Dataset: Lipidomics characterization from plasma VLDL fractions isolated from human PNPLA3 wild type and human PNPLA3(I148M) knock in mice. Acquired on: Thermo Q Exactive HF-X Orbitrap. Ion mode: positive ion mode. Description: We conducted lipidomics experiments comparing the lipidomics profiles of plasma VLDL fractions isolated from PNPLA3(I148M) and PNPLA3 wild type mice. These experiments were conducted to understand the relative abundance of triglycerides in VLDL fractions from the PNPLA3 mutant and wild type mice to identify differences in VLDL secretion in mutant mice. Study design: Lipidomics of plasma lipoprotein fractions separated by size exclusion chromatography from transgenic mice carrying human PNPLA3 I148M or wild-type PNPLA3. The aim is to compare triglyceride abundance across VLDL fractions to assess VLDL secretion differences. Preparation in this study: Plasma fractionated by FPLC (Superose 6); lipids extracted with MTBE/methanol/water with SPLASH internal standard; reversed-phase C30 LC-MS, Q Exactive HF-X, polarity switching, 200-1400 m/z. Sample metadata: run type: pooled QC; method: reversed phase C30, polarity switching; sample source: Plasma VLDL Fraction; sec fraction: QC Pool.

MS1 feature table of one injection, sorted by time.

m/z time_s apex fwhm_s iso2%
287.0793 389 2.6e5 14 -
338.3411 390 7.1e5 128 -
743.2383 390 6.9e5 14 -
727.1373 390 6.8e5 11 -
696.8232 390 6.5e5 6 -
707.6635 390 6.4e5 8 -
697.8144 390 4.6e5 7 -
687.1876 390 4.2e5 8 -
709.6838 390 3.5e5 11 -
698.8017 390 3.3e5 7 -
781.2531 390 2.6e5 12 -
701.8722 390 2.5e5 10 -
228.2318 390 2.4e5 7 -
782.2554 390 2.1e5 9 -
385.0435 390 2.1e5 10 -
759.2769 390 2.1e5 13 -
281.0447 390 1.9e5 13 -
744.2604 390 6.0e5 11 -
745.2633 390 4.6e5 12 -
673.5284 391 4.4e5 21 -
703.5386 391 4.3e5 42 -
327.0558 391 3.4e5 11 -
602.1581 391 3.2e5 12 -
713.1641 391 2.5e5 14 -
584.1340 391 2.4e5 10 -
583.1333 391 2.4e5 13 -
563.1636 391 2.2e5 12 -
600.1602 391 8.9e5 12 -
223.0633 391 8.5e5 12 -
652.1456 391 7.4e5 11 -
431.0848 391 7.2e5 12 -
357.0658 391 5.4e5 10 -
541.4498 391 4.4e5 64 -
520.1389 391 4.2e5 12 -
281.0541 391 3.4e5 9 -
374.0804 391 2.6e5 11 -
615.1596 391 2.1e5 9 -
733.2166 392 1.1e6 15 -
651.1447 392 1.1e6 12 -
359.0278 392 5.6e5 8 -
329.0351 392 3.4e5 5 -
343.0872 392 2.3e5 14 -
747.2587 392 2.1e5 10 -
409.3708 392 2.0e5 42 -
768.2387 392 1.0e6 12 -
299.0612 392 7.4e5 11 -
345.0665 392 6.2e5 12 -
653.1437 392 5.5e5 6 -
322.0770 392 3.8e5 11 -
357.0483 392 2.6e5 11 -
763.1806 392 2.2e5 39 -
712.2014 392 2.0e5 10 -
685.1847 393 5.4e5 13 -
601.1604 393 5.2e5 12 -
269.0685 393 3.9e5 11 -
419.0852 393 3.9e5 12 -
285.0998 393 3.7e5 12 -
735.2423 393 3.6e5 13 -
758.2745 393 2.6e5 10 -
728.1400 393 2.6e5 14 -
669.1747 393 8.9e5 10 -
704.1531 393 4.9e5 13 -
686.1870 393 4.7e5 10 -
224.0628 393 2.0e5 7 -
702.5355 394 9.2e5 50 -
382.0437 394 3.5e5 13 -
744.2292 394 3.5e5 19 -
770.2376 394 3.3e5 12 -
711.2019 394 2.5e5 12 -
645.4963 394 2.5e5 34 -
418.1245 394 2.1e5 12 -
350.3259 394 4.4e5 341 -
336.3102 394 3.4e5 139 -
734.2150 394 3.0e5 16 -
302.5569 394 2.7e5 9 -
772.2536 395 1.9e5 8 -
791.5922 395 2.7e5 28 -
552.1597 395 2.7e5 13 -
364.3416 397 3.4e5 131 -
690.1594 398 2.4e5 17 -
749.1793 398 2.2e5 16 60
689.1609 399 2.8e5 11 -
670.2408 399 2.7e5 11 47
725.6069 400 5.9e5 22 -
699.6030 401 9.0e5 53 -
688.1602 401 4.8e5 11 -
797.6871 401 4.7e5 22 23
719.6486 401 4.0e5 41 -
784.6751 401 3.4e5 26 -
802.7018 401 2.8e5 14 -
666.6007 401 2.5e5 38 -
705.6373 401 2.3e5 23 -
816.7181 401 3.2e5 25 -
760.6937 402 4.3e5 32 -
431.3836 402 2.1e5 48 -
718.6449 402 7.7e5 67 -
665.5969 402 5.1e5 48 -
721.5847 402 4.2e5 36 -
725.6869 402 3.8e5 34 -
408.3079 402 3.7e5 50 -
343.1721 402 3.3e5 52 -
774.7077 402 2.9e5 46 -
454.2922 402 2.4e5 39 -
608.2222 403 8.7e5 12 32
684.6111 403 3.0e5 42 -
683.6078 404 6.3e5 53 -
783.6713 404 6.0e5 30 -
759.6716 405 4.7e5 21 -
761.6980 405 2.7e5 29 -
777.7187 405 2.2e5 35 -
716.6292 405 2.0e5 37 -
393.2973 406 2.2e5 45 -
598.1473 406 7.3e5 15 43
312.3256 406 3.9e5 13 -
679.6344 406 2.6e5 38 -
596.2232 409 5.2e5 13 -
360.3230 409 2.5e5 47 -
632.1881 413 1.1e6 13 -
233.0781 413 5.0e5 52 -
657.2009 413 1.9e5 11 36
338.1075 421 4.4e5 54 -
250.1774 421 2.2e5 42 -
618.1191 427 2.6e5 15 -
619.1163 427 2.2e5 14 -
441.2971 427 2.3e5 32 -
553.1967 428 7.8e5 13 -
554.1947 428 4.9e5 13 -
617.1181 428 4.5e5 15 -
356.0692 428 2.7e5 14 -
596.2026 429 5.9e5 14 -
285.1304 429 4.3e5 51 -
262.1127 429 3.3e5 51 -
633.0918 429 2.3e5 14 -
322.0772 429 2.0e5 15 -
730.6514 429 3.0e5 37 -
419.3147 429 2.0e5 59 -
297.0821 430 6.7e5 19 -
281.0532 430 1.9e5 16 -
373.0802 431 2.4e5 17 -
592.1909 431 2.2e5 14 -
612.1044 432 2.8e5 15 -
612.1160 432 2.5e5 13 -
744.2251 432 8.0e5 16 53
729.6494 432 4.7e5 71 -
618.1566 433 2.7e5 12 -
425.2140 433 2.7e5 52 -
643.1924 433 2.3e5 15 -
596.1368 433 8.6e5 13 -
612.2096 433 2.5e5 11 -
642.1924 434 5.1e5 15 -
762.2154 435 9.8e5 13 -
597.1346 435 6.1e5 14 -
747.2227 435 2.3e5 12 -
764.2144 435 5.7e5 13 -
789.2267 436 3.4e5 13 -
763.2162 437 8.0e5 14 -
826.2446 438 2.4e5 12 -
241.0504 441 2.0e5 18 -
827.2437 441 2.5e5 27 -
755.5600 442 2.4e5 14 -
233.9144 446 3.6e5 4 -
776.1647 449 7.3e5 13 -
475.0934 449 2.3e5 11 -
214.2956 450 4.3e5 14 -
820.2796 450 2.5e5 5 -
856.2729 450 4.2e5 11 -
608.2217 451 8.5e5 15 40
519.1384 451 7.8e5 16 -
778.1630 451 5.1e5 7 -
225.0424 451 4.7e5 12 -
776.1236 451 3.6e5 14 -
808.2387 451 6.4e5 19 -
779.1456 451 3.2e5 14 -
269.0685 451 2.1e5 13 -
446.1194 452 1.0e6 12 -
783.2254 452 7.1e5 14 -
373.0969 452 6.9e5 15 -
778.3147 452 6.0e5 12 -
726.1645 452 4.1e5 10 -
359.0277 452 2.7e5 14 -
775.8264 452 2.3e5 9 -
287.0794 452 2.1e5 10 -
808.2614 452 9.3e5 13 -
401.0746 452 5.8e5 12 -
373.0799 452 4.0e5 13 -
356.0695 452 3.5e5 14 -
745.1919 452 2.9e5 14 -
223.0616 452 2.1e5 11 -
817.2585 453 8.1e5 18 -
416.1272 453 8.0e5 13 -
782.5698 453 4.5e5 11 -
769.9693 453 4.2e5 9 -
302.5553 453 3.0e5 10 -
784.5915 453 2.7e5 14 -
832.2955 453 2.6e5 14 -
327.0558 453 2.1e5 12 -
489.1456 453 8.3e5 13 -
504.1073 453 4.5e5 12 -
770.9587 453 3.3e5 11 -
402.0752 453 3.0e5 10 -
